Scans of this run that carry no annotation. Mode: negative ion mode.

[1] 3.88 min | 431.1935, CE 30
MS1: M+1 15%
138.0805:78 146.1634:100 179.0391:68 256.0470:77

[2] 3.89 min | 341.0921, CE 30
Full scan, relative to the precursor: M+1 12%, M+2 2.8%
74.9940:7 96.9602:8 232.8338:7 250.0287:6 341.0923:100

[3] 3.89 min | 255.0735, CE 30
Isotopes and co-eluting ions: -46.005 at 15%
60.7358:80 76.1546:78 172.2507:100 202.6445:86

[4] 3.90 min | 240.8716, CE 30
52.0089:19 71.2784:22 240.8720:100

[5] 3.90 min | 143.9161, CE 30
99.9262:100 143.9162:30

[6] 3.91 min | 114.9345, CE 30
63.0375:7 67.0582:7 99.1105:7 102.9899:11 114.9345:100

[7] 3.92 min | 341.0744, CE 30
90.9865:100 166.9488:81 235.0154:28

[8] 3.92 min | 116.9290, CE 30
73.0298:1 99.9261:2 116.9290:100

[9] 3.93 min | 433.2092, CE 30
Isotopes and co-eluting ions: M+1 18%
70.3467:98 94.9419:86 102.4805:92 108.3518:83 108.5187:94 151.0526:100 180.2389:82 180.4282:93 284.3602:89

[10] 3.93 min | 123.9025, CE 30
52.9208:10 94.0301:15 123.9027:100

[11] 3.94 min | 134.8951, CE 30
56.9186:1 90.0102:1 99.9265:1 134.8952:100

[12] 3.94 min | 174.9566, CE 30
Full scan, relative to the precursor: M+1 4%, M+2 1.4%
44.9984:21 118.9666:8 130.0598:4 146.9617:100 174.9565:9

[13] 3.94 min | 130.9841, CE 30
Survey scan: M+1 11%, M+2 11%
44.9984:48 60.0642:45 68.9985:48 102.9890:100

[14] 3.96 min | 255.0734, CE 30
165.2440:100 202.1905:99

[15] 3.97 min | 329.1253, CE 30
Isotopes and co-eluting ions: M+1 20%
51.6696:100 51.9701:95 62.3324:91 63.7022:98 93.8529:89 101.8126:94 160.6042:88 299.0574:83

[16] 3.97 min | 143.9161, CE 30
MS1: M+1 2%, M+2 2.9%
99.9262:100 143.9161:28

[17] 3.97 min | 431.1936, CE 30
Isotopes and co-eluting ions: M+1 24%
116.9285:100 211.2471:72 227.8075:79 249.2227:87

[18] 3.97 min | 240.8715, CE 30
53.9543:21 62.9563:25 183.7964:23 240.8724:100

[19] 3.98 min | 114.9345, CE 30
72.0361:6 102.9895:13 114.9345:100

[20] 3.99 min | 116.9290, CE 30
73.0298:1 99.9261:2 116.9290:100

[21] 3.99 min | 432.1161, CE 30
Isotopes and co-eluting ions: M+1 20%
65.1746:85 74.6318:80 103.6498:78 143.5786:86 162.6020:81 190.6572:100 360.0123:86

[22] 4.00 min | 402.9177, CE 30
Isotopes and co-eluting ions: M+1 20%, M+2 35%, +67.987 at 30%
53.3036:37 59.8303:38 63.7599:40 102.4397:46 131.3994:34 174.9570:100 232.7531:36 249.9907:40

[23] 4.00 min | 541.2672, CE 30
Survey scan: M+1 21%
133.0084:99 264.1247:90 303.1844:79 444.3731:100

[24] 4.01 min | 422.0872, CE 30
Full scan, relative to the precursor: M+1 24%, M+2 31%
56.5115:71 91.8204:82 107.6635:74 149.9854:92 172.4977:84 204.0578:100 345.1311:79

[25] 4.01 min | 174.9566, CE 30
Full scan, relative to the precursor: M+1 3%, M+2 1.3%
44.9984:19 112.0487:4 118.9668:8 130.0598:4 146.9618:100 174.9566:9

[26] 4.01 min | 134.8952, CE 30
134.0476:7 134.8667:7 134.8952:100 135.0316:3

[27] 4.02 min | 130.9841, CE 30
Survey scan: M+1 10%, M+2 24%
73.0299:48 95.1108:33 102.9894:100

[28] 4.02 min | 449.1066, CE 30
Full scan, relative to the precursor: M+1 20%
102.8216:81 134.4815:96 210.1232:84 228.9560:92 314.2852:100

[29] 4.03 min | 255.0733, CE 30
231.9200:93 237.8710:100

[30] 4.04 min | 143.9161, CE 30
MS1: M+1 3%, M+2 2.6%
99.9262:100 100.9265:3 143.9162:26

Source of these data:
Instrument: Thermo Orbitrap Exploris 120
Sample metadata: method: negative ion mode; material: sterilized milk culture; treatment: thermophilic isolate inoculated, 55 C for 48 hours; strain: isolate BR2; group: thermophile; chromatography: Reversed phase; ACQUITY UPLC HSS T3 (150 x 2.1mm,1.8um)
Study: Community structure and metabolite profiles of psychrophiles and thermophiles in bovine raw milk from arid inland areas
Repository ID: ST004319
